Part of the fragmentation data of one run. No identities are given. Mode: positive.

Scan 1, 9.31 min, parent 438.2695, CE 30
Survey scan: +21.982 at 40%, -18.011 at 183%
major (over 15%):
61.1504,90.8171,105.5772,112.9516,133.0857,244.9288

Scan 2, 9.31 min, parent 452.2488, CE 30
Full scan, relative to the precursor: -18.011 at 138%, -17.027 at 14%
major (over 15%):
80.9915,88.1123,89.0593,103.0743,239.1482

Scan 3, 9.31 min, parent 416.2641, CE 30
major (over 15%):
88.1118,102.1269,206.1964,306.2140,378.8279

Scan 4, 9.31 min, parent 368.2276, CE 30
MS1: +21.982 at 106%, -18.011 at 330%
major (over 15%):
67.0816,100.1121,311.2982

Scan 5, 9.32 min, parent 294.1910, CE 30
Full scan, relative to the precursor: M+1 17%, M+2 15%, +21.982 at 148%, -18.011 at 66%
major (over 15%):
51.3585,69.0323,105.4760,140.9545

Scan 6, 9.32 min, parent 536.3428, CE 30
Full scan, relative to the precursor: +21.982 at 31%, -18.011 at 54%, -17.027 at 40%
major (over 15%):
57.7272,60.5101,116.0509,200.0084

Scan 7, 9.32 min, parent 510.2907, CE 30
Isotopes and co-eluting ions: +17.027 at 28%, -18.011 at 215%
major (over 15%):
103.0029,129.9927,152.1435,371.4233

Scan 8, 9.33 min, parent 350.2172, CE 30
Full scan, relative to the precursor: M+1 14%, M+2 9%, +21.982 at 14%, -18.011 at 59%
major (over 15%):
67.6749,69.2492,77.3826,82.1373,88.1685,95.2888,169.7823,271.0253,294.0791

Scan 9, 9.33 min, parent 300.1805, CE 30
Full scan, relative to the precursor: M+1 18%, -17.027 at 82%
major (over 15%):
73.2052

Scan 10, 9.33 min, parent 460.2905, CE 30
major (over 15%):
50.0617,88.1119,119.0853,159.0656,263.0338,383.3152

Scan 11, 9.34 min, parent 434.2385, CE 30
major (over 15%):
68.1183,81.4150,88.1123,99.6902,114.3912,122.9357

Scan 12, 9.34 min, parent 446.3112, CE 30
major (over 15%):
59.0603,63.0212,88.1120,102.1273,192.8315

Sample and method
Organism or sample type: Caenorhabditis elegans
MS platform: Thermo Orbitrap ID-X Tribrid
Run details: genotype: osm-8(dr170) mutant; medium: NGM plates with OP50, 51 mM NaCl; material: whole worms (day 1 adults); time: day 1 adult; method: positive mode lipidomics, C18; chromatography: Reversed phase; Thermo Accucore Vanquish C18+ UHPLC (100 x 2.1mm, 1.5um)
Data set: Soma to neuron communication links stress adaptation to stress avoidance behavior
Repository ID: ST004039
